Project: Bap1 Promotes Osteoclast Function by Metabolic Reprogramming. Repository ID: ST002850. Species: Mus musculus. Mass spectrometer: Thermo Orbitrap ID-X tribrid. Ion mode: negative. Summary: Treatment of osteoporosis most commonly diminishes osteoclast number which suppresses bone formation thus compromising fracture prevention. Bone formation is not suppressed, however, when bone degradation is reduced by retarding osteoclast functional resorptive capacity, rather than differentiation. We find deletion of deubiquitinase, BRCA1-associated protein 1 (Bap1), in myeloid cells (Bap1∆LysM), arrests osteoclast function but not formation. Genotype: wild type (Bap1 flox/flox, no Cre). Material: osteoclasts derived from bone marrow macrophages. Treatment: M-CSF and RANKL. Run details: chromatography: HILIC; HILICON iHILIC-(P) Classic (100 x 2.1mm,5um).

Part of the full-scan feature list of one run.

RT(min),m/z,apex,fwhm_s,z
6.52,214.042,9.1e3,9,-
6.52,215.046,5.6e3,7,-
6.52,481.281,3.9e3,7,-
6.52,481.275,3.2e3,7,-
6.52,173.093,2.9e3,7,-
6.52,214.059,2.6e3,7,-
6.52,274.105,1.8e3,7,-
6.52,152.002,1.4e3,7,-
6.52,154.051,1.4e3,25,-
6.52,117.046,1.3e3,27,-
6.55,312.026,3.2e4,7,-
6.55,258.039,1.7e4,7,-
6.55,421.005,1.1e4,5,-
6.55,140.917,5.9e3,9,-
6.55,400.219,4.0e3,7,-
6.55,555.281,2.3e3,14,-
6.55,182.997,2.2e3,29,-
6.55,179.056,1.9e3,22,-
6.55,248.974,1.3e3,18,-
6.58,307.115,1.7e4,9,1
6.58,122.907,8.8e3,11,-
6.58,605.959,4.9e3,5,-
6.58,180.952,4.6e3,26,-
6.58,280.035,4.2e3,7,-
6.58,308.058,2.6e3,22,-
6.61,507.983,6.9e3,9,-
6.61,507.976,6.6e3,7,-
6.61,405.094,5.9e3,9,-
6.61,292.913,5.5e3,11,-
6.61,405.089,5.3e3,7,-
6.61,314.905,5.0e3,18,-
6.61,225.099,3.4e3,9,-
6.61,439.089,2.2e3,11,-
6.61,221.984,1.7e3,22,-
6.64,390.898,3.6e4,11,-
6.64,512.826,1.2e4,16,-
6.64,488.880,1.1e4,9,-
6.64,294.928,9.9e3,9,-
6.64,412.884,7.3e3,13,-
6.64,586.857,6.6e3,7,-
6.64,314.906,6.3e3,11,-
6.64,132.946,5.0e3,15,-
6.64,510.863,5.0e3,13,-
6.64,414.848,4.0e3,16,-
6.64,140.976,3.7e3,15,-
6.64,414.843,3.0e3,11,-
6.64,608.840,2.8e3,13,-
6.64,475.992,2.6e3,7,-
6.64,160.929,1.6e3,9,-
6.64,73.231,1.6e3,9,-
6.64,181.052,1.3e3,18,-
6.67,216.928,1.8e4,16,-
6.67,194.951,1.6e4,7,-
6.67,194.952,1.5e4,9,-
6.67,488.874,1.4e4,7,-
6.67,174.947,1.2e4,26,-
6.67,512.819,1.1e4,13,-
6.67,194.954,9.4e3,7,-
6.67,292.934,8.2e3,9,-
6.67,412.880,8.1e3,15,-
6.67,198.918,7.8e3,13,-
6.67,173.495,7.7e3,25,-
6.67,334.878,7.4e3,11,-
6.67,292.933,6.5e3,9,-
6.67,176.940,5.0e3,9,-
6.67,510.855,4.5e3,11,-
6.67,586.848,3.9e3,9,-
6.67,178.940,3.4e3,11,-
6.67,585.080,2.7e3,7,-
6.67,644.901,2.5e3,11,-
6.67,315.179,2.3e3,13,-
6.67,608.829,2.3e3,13,-
6.67,439.083,1.8e3,13,-
6.70,610.803,1.3e4,13,-
6.70,610.793,9.9e3,15,-
6.70,75.009,4.9e3,18,-
6.70,496.859,2.6e3,7,-
6.70,273.038,2.4e3,9,-
6.73,196.895,2.4e4,18,-
6.73,96.972,1.8e4,15,1
6.73,96.973,1.0e4,11,1
6.73,233.078,6.2e3,11,-
6.73,429.056,3.9e3,13,-
6.73,78.961,3.0e3,15,-
6.73,165.019,2.7e3,13,-
6.73,487.104,2.2e3,7,-
6.76,607.072,1.2e4,13,1
6.76,118.951,8.9e3,22,-
6.76,67.342,7.3e3,9,-
6.76,67.343,4.8e3,9,-
6.76,303.036,4.7e3,9,2
6.76,429.060,4.4e3,11,-
6.76,704.056,3.4e3,9,-
6.76,704.044,2.9e3,9,-
6.76,197.895,2.4e3,16,-
6.79,302.534,2.9e4,9,1
6.79,163.025,1.9e4,9,-
6.79,334.880,9.3e3,18,-
6.79,236.903,9.2e3,11,-
6.79,210.029,7.9e3,9,-
